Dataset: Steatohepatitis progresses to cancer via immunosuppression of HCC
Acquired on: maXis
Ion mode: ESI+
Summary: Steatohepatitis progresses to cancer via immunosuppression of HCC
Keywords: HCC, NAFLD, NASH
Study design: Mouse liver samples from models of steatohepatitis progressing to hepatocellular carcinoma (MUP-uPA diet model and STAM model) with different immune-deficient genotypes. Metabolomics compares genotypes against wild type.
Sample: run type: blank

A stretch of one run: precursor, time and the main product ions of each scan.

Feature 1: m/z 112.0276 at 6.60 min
75.0441 [3]
81.0040 [5]
89.0018 [5]
89.0941 [5]
97.0280 [5]
98.0140 [10]
99.0205 [6]
100.8937 [2]
107.0297 [5]
109.0180 [6]
110.0136 [4]
112.0269 [100]

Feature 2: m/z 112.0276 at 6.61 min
97.0084 [26]
100.0052 [9]
103.0242 [13]
107.0230 [6]
112.0270 [100]

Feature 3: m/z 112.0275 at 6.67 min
78.9960 [18]
83.0626 [6]
84.0159 [10]
88.0005 [10]
90.0133 [41]
93.0192 [19]
96.0082 [8]
97.0085 [12]
99.0179 [4]
99.1321 [6]
106.0139 [8]
109.0338 [9]
112.0264 [100]

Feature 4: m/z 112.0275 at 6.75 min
75.0081 [13]
81.0079 [8]
90.0127 [18]
92.0073 [10]
97.0190 [17]
100.0140 [12]
100.0234 [14]
103.0225 [15]
107.0228 [28]
112.0276 [100]

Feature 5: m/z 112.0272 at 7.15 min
90.0175 [9]
93.0202 [9]
98.0033 [6]
98.9283 [4]
99.1364 [5]
100.0268 [6]
106.0148 [9]
109.0135 [4]
112.0264 [100]

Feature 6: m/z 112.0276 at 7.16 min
79.0156 [8]
84.0135 [16]
89.0111 [7]
93.0192 [19]
97.0053 [13]
97.0234 [9]
97.9907 [7]
98.0070 [5]
99.0207 [27]
100.0129 [7]
106.0256 [10]
109.0268 [6]
110.0129 [10]
112.0279 [100]

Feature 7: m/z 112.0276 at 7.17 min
78.9968 [13]
84.0129 [26]
88.0119 [14]
88.9510 [10]
89.0124 [8]
89.9953 [12]
90.0154 [9]
92.9825 [8]
93.0180 [13]
97.0090 [25]
97.0260 [24]
98.0095 [16]
99.0198 [53]
100.0096 [6]
106.0130 [24]
112.0294 [100]

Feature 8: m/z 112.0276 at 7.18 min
85.0250 [9]
88.0195 [7]
93.0197 [55]
97.0082 [8]
98.0063 [28]
98.9792 [8]
99.0079 [9]
100.0091 [10]
106.0130 [12]
112.0265 [100]

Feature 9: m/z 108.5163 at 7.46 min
85.0055 [26]
86.0056 [24]
87.0061 [37]
96.0094 [100]

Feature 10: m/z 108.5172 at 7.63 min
77.9979 [84]
87.0058 [100]
90.9472 [59]
96.0137 [92]
101.0206 [84]

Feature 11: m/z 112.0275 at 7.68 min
79.0150 [10]
84.0149 [20]
88.0017 [8]
89.0243 [7]
93.0212 [22]
98.9852 [4]
99.0191 [4]
107.0124 [10]
109.0209 [10]
112.0281 [100]

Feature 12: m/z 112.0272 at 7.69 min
79.0127 [5]
82.9778 [5]
84.0090 [6]
88.0152 [8]
89.9517 [7]
90.9488 [7]
93.0182 [16]
97.0105 [13]
98.0037 [7]
99.0186 [6]
107.0239 [6]
109.0178 [13]
110.0141 [6]
110.0301 [7]
112.0273 [100]

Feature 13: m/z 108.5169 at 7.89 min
87.0009 [26]
88.6584 [8]
90.9450 [8]
96.0087 [28]
97.5122 [9]
98.5108 [100]
105.5331 [9]

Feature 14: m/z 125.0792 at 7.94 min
84.9600 [100]
96.0471 [56]
102.9687 [42]
108.0340 [46]
115.9613 [35]
116.9725 [31]

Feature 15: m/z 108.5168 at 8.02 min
87.0043 [54]
90.9467 [21]
96.0080 [100]

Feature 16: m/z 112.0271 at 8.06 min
88.0036 [25]
90.0003 [10]
90.0126 [16]
93.0175 [23]
97.0073 [6]
98.0038 [22]
98.0205 [10]
99.0179 [10]
106.0099 [10]
109.0170 [35]
110.0115 [10]
112.0277 [100]

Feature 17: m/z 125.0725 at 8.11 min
78.0299 [31]
84.9561 [100]
107.0464 [17]
113.0317 [32]
114.9455 [30]
115.0321 [33]

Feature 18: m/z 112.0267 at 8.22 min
75.0075 [12]
84.0127 [8]
88.9995 [16]
90.0162 [9]
91.0054 [9]
93.0191 [20]
97.0100 [10]
98.0170 [11]
99.0190 [21]
100.0131 [15]
100.0269 [12]
106.0181 [14]
109.0183 [14]
112.0264 [100]

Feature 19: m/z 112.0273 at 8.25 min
78.9967 [6]
84.0147 [26]
88.0013 [13]
90.0164 [13]
93.0191 [7]
97.0088 [13]
97.0268 [6]
98.0166 [6]
99.0187 [14]
101.0090 [7]
106.0213 [10]
107.0094 [7]
109.0205 [10]
110.0149 [6]
112.0268 [100]

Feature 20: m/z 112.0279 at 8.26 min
75.0077 [8]
84.0222 [12]
88.0017 [18]
89.0103 [10]
90.1282 [5]
91.0042 [10]
93.0167 [11]
97.0070 [20]
98.0148 [15]
99.0198 [17]
100.0100 [19]
101.0133 [12]
107.0219 [7]
109.0250 [12]
112.0277 [100]

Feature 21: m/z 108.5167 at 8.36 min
77.9969 [35]
86.0267 [28]
87.0025 [35]
96.0102 [100]
97.0093 [22]
105.0307 [28]

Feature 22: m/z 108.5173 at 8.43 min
85.0138 [5]
95.0072 [10]
98.5104 [100]
105.0289 [17]
106.5148 [11]

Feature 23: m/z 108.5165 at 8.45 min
86.0033 [5]
87.0044 [16]
89.5034 [11]
93.5196 [12]
95.0072 [12]
97.5149 [24]
98.5116 [100]
104.5267 [7]
105.5327 [13]

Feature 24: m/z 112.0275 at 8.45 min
79.9965 [14]
88.0051 [12]
89.0005 [8]
93.0254 [12]
97.0087 [38]
98.0123 [15]
99.0197 [24]
99.1164 [15]
100.0144 [11]
100.0327 [11]
106.0011 [14]
109.0145 [11]
112.0284 [100]

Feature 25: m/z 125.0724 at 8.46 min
84.9578 [44]
112.9700 [31]
115.9563 [22]
125.0734 [100]

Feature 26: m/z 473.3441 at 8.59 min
74.9296 [6]
175.9178 [6]
195.9624 [5]
245.2394 [9]
256.9437 [6]
258.0323 [6]
269.9479 [8]
295.9501 [5]
319.0204 [6]
344.2113 [6]
351.1073 [8]
351.8605 [9]
357.9715 [6]
379.9960 [9]
385.1790 [6]
387.9724 [5]
393.0424 [7]
395.2217 [5]
406.0291 [5]
461.1298 [5]
471.0781 [8]
473.3471 [100]

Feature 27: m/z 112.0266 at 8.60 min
75.0079 [39]
82.9806 [17]
84.0129 [22]
85.9366 [12]
87.9956 [20]
88.0222 [18]
93.0199 [50]
97.0109 [39]
99.0069 [18]
100.0137 [47]
100.1020 [13]
106.0145 [32]
109.0138 [23]
110.0144 [8]
112.0259 [100]

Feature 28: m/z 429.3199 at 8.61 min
104.9924 [5]
115.0351 [9]
134.9957 [7]
139.9992 [6]
157.9784 [6]
164.9804 [6]
216.9843 [5]
249.0422 [6]
257.9162 [5]
316.9167 [6]
316.9668 [6]
321.2033 [5]
337.2018 [8]
337.2396 [8]
340.0161 [5]
359.8629 [5]
381.6788 [6]
405.9797 [5]
406.6525 [6]
411.7510 [8]
426.8230 [9]
429.3205 [100]

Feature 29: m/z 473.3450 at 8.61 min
96.0862 [9]
168.9719 [7]
195.0454 [10]
212.1502 [5]
238.9327 [8]
240.0864 [8]
244.0345 [5]
263.0133 [5]
269.0580 [6]
271.0916 [5]
295.7159 [9]
299.2536 [8]
359.0237 [10]
376.0165 [6]
398.0218 [5]
423.6852 [5]
431.2231 [8]
447.2747 [7]
453.2394 [8]
470.3575 [6]
471.3381 [8]
473.3501 [100]

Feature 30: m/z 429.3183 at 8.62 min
129.0550 [7]
139.1136 [6]
148.9601 [8]
153.1673 [8]
183.0063 [7]
233.0687 [6]
237.0586 [7]
274.8554 [8]
286.0060 [11]
287.6911 [9]
294.9329 [6]
319.1976 [8]
335.9305 [9]
337.2104 [6]
362.9509 [6]
374.7915 [6]
401.2453 [10]
403.3419 [11]
406.7522 [7]
424.0657 [8]
427.2845 [9]
429.3207 [100]

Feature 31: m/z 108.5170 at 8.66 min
82.9950 [61]
86.0054 [100]
93.0223 [100]
105.0145 [79]

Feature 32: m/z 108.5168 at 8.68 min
78.0071 [11]
87.0042 [20]
89.5041 [15]
98.0145 [18]
98.5117 [100]
100.3904 [5]

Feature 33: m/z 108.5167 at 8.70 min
78.0001 [45]
87.0024 [46]
89.0102 [30]
96.0081 [100]
99.9470 [45]
105.0308 [28]

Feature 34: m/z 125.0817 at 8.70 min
84.9587 [40]
102.9692 [100]
110.9737 [40]
116.9676 [24]

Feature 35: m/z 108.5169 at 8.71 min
81.9978 [29]
82.9953 [29]
87.0003 [100]
88.0046 [34]
96.0062 [55]

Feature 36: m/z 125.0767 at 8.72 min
84.9565 [100]
102.9723 [41]
115.9604 [19]
125.0734 [78]

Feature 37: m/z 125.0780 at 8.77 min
115.0283 [100]
115.9599 [21]
116.9713 [49]
117.9596 [23]

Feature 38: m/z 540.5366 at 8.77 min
81.0697 [12]
90.9763 [13]
231.1408 [11]
241.2724 [14]
265.2460 [13]
282.2868 [16]
284.2969 [35]
300.2930 [51]
301.2979 [26]
318.7667 [21]
340.2952 [17]
369.8127 [12]
377.0664 [11]
381.3628 [14]
389.7528 [12]
411.2399 [12]
427.1576 [16]
447.4292 [12]
486.2145 [12]
513.7362 [13]
537.2859 [17]
540.5338 [100]

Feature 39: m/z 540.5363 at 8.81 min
104.1077 [8]
131.0012 [7]
136.9289 [7]
201.1603 [9]
257.0021 [12]
269.9500 [9]
270.1019 [9]
278.8959 [8]
282.2880 [21]
293.1819 [7]
300.2904 [27]
318.2511 [7]
357.2375 [10]
364.1006 [10]
364.9759 [7]
373.8027 [9]
401.3011 [12]
440.5206 [8]
448.2701 [11]
487.2381 [9]
497.1888 [11]
540.5350 [100]

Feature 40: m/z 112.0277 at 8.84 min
88.9495 [14]
88.9979 [18]
90.9470 [16]
97.0054 [38]
97.0287 [22]
98.0142 [29]
99.0177 [22]
100.0124 [52]
106.0103 [14]
107.0119 [21]
109.0175 [100]
110.0220 [21]
112.0285 [78]

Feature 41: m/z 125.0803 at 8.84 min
84.9559 [100]
99.9688 [32]
102.9714 [39]
107.0629 [36]
113.0361 [54]

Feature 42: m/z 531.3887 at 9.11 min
117.0282 [2]
118.9148 [2]
126.0228 [3]
151.1112 [2]
152.9801 [3]
177.0308 [2]
184.9874 [3]
188.9615 [2]
206.9463 [2]
329.2029 [2]
361.1772 [2]
366.7351 [4]
394.2432 [2]
403.9322 [2]
428.1923 [3]
482.4410 [4]
483.6733 [3]
494.2623 [3]
511.8299 [3]
514.7729 [2]
529.2899 [2]
531.3884 [100]

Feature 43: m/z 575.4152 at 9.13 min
80.9466 [4]
114.0513 [5]
190.9168 [6]
225.9247 [5]
285.9743 [7]
313.2065 [5]
313.2815 [6]
318.2039 [5]
328.8830 [5]
359.2204 [5]
409.9487 [7]
420.8251 [5]
435.2739 [6]
437.2166 [5]
437.2795 [5]
452.0260 [7]
474.1417 [4]
497.0675 [6]
532.1743 [6]
538.1243 [9]
573.4423 [5]
575.4131 [100]

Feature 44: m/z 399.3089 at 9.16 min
124.0034 [2]
134.9953 [2]
161.1324 [4]
183.0206 [2]
195.0181 [2]
222.0439 [3]
236.9575 [2]
260.2357 [4]
262.8742 [2]
289.2722 [3]
320.1952 [2]
337.1760 [3]
339.2276 [3]
339.8274 [4]
355.2567 [3]
355.7670 [2]
366.4001 [3]
370.1004 [3]
379.3114 [3]
389.2149 [2]
391.0166 [3]
399.3092 [100]

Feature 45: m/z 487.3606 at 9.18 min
90.9748 [3]
132.8868 [3]
134.1197 [5]
197.0194 [3]
197.2094 [3]
221.1124 [4]
270.0529 [3]
275.1568 [3]
284.1780 [5]
299.1686 [3]
313.2729 [14]
318.1867 [4]
368.9495 [3]
395.8378 [3]
398.2560 [3]
399.0132 [4]
419.8229 [3]
445.7099 [3]
447.9709 [4]
450.1956 [3]
472.1873 [3]
487.3626 [100]

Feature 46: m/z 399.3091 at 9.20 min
125.1286 [4]
135.1186 [4]
136.0859 [4]
149.1330 [3]
159.0176 [3]
185.0759 [3]
197.2204 [4]
207.1052 [3]
249.0223 [3]
264.2684 [3]
264.8825 [3]
292.8408 [3]
304.9800 [4]
312.0410 [4]
329.1296 [4]
339.1536 [4]
339.2199 [5]
360.0204 [4]
362.2626 [3]
391.2902 [4]
397.3188 [3]
399.3103 [100]

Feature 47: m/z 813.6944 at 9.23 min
168.0664 [4]
183.9968 [2]
184.0743 [100]
185.0786 [8]
196.0062 [2]
213.0850 [2]
213.1650 [2]
298.9372 [2]
300.2948 [3]
342.0556 [2]
416.6854 [2]
536.2493 [3]
536.5027 [2]
550.4930 [3]
554.5095 [32]
555.5204 [6]
557.2653 [2]
573.5431 [2]
631.8589 [3]
809.5261 [3]
810.5115 [2]
813.6824 [30]

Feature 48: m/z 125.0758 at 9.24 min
78.0314 [17]
84.9575 [49]
115.9632 [30]
116.9618 [31]
121.0048 [37]
125.0753 [100]

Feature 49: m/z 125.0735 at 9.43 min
78.0309 [34]
80.0500 [33]
83.0614 [53]
84.9594 [77]
85.0782 [53]
103.9413 [30]
115.9618 [100]

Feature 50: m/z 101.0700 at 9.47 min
79.0158 [21]
88.0216 [18]
98.0049 [7]
98.9852 [4]
101.0691 [100]

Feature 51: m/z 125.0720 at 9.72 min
80.0454 [24]
83.0582 [23]
84.9603 [79]
93.8614 [13]
101.0274 [33]
115.9628 [100]

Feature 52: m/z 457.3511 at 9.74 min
128.0698 [3]
137.9398 [6]
180.9532 [2]
181.9020 [2]
214.9382 [3]
228.9266 [5]
240.1536 [4]
265.2526 [3]
299.1291 [3]
337.7244 [3]
371.1583 [4]
384.3645 [4]
396.9577 [3]
409.7374 [5]
418.7443 [3]
427.7564 [11]
443.3456 [3]
451.5383 [3]
455.2205 [4]
455.2897 [3]
455.3704 [5]
457.3535 [100]

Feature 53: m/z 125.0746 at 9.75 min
84.0423 [41]
84.9574 [100]
97.0733 [44]
108.0391 [59]
115.9590 [68]
116.9703 [66]

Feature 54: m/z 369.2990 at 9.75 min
85.0991 [4]
104.9880 [5]
115.0417 [10]
180.9549 [5]
184.0808 [3]
232.8935 [4]
233.1729 [4]
235.1349 [3]
241.1185 [8]
302.0543 [4]
322.8800 [4]
327.1721 [3]
340.9110 [7]
343.2111 [3]
349.1949 [5]
367.1836 [8]
367.2633 [4]
367.2903 [7]
369.2988 [100]

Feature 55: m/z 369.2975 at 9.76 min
82.9427 [3]
107.9646 [5]
131.9865 [4]
135.1180 [6]
199.1119 [3]
221.0228 [5]
292.1493 [3]
294.1013 [7]
300.9839 [4]
338.9023 [4]
344.7090 [5]
355.0943 [2]
355.2827 [5]
357.7465 [4]
360.2535 [6]
364.0875 [2]
369.2979 [100]

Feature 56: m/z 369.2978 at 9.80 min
81.0686 [8]
97.0623 [7]
162.0518 [7]
183.0335 [8]
184.0725 [8]
193.0751 [10]
201.7683 [12]
209.9697 [9]
240.9189 [5]
264.0523 [8]
285.1661 [9]
294.9567 [7]
305.2800 [5]
310.0720 [8]
324.8723 [6]
333.1230 [9]
339.2798 [10]
340.1418 [6]
350.2308 [5]
357.2370 [8]
369.2990 [100]

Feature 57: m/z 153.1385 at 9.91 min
92.9617 [10]
113.9590 [9]
125.0794 [5]
126.0703 [9]
135.9280 [11]
153.1407 [100]

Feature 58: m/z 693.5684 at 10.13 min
85.0616 [5]
86.0947 [12]
166.0946 [6]
167.1181 [4]
174.9715 [4]
184.0757 [9]
200.0600 [4]
239.1538 [4]
243.2306 [4]
294.1597 [4]
299.2571 [7]
307.2563 [5]
313.2756 [5]
344.1829 [4]
353.2721 [8]
367.3216 [5]
500.7094 [6]
549.5464 [7]
690.5392 [5]
690.5783 [6]
691.4764 [8]
693.5671 [100]

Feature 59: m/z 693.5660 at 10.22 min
155.0114 [5]
184.0771 [26]
187.1369 [6]
205.1958 [6]
226.9590 [7]
299.2524 [5]
313.2755 [6]
315.1892 [5]
318.2136 [6]
346.9308 [6]
371.3530 [7]
447.1929 [6]
516.4389 [6]
519.2692 [5]
549.5014 [6]
549.5455 [5]
645.7178 [8]
684.7265 [7]
690.5269 [6]
691.4681 [16]
691.6124 [7]
693.5617 [100]

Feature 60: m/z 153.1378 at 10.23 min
112.0577 [10]
126.0639 [9]
153.1405 [100]

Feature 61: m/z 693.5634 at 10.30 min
140.1452 [3]
148.1122 [3]
156.0741 [3]
184.0747 [4]
211.0082 [3]
297.1776 [4]
314.2838 [3]
340.3193 [2]
450.2688 [2]
523.2807 [3]
549.5043 [3]
549.5401 [3]
551.7369 [2]
567.6995 [2]
619.0236 [3]
657.0572 [5]
678.3598 [4]
691.4023 [2]
691.4565 [4]
691.6480 [4]
691.9819 [3]
693.5655 [100]

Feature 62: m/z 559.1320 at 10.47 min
204.0607 [5]
225.0588 [7]
227.0419 [7]
242.0845 [4]
267.0073 [7]
267.9986 [7]
288.0128 [8]
294.2748 [4]
301.0685 [4]
334.1767 [4]
347.2258 [5]
355.0681 [5]
366.7864 [7]
371.1002 [8]
372.0890 [12]
373.0721 [5]
373.1000 [6]
374.0955 [7]
451.2045 [5]
506.7917 [7]
539.3282 [5]
559.1335 [100]

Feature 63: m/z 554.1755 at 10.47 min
147.0641 [16]
157.1046 [15]
223.0648 [88]
225.0477 [47]
226.0453 [42]
267.0033 [33]
281.0519 [27]
285.0154 [29]
286.0119 [21]
297.0908 [17]
298.2672 [24]
299.0648 [52]
355.0762 [32]
356.0714 [21]
371.0995 [100]
373.0908 [16]
489.2134 [13]
510.6775 [14]
519.1519 [17]
528.9829 [15]
536.5466 [24]
552.5355 [17]
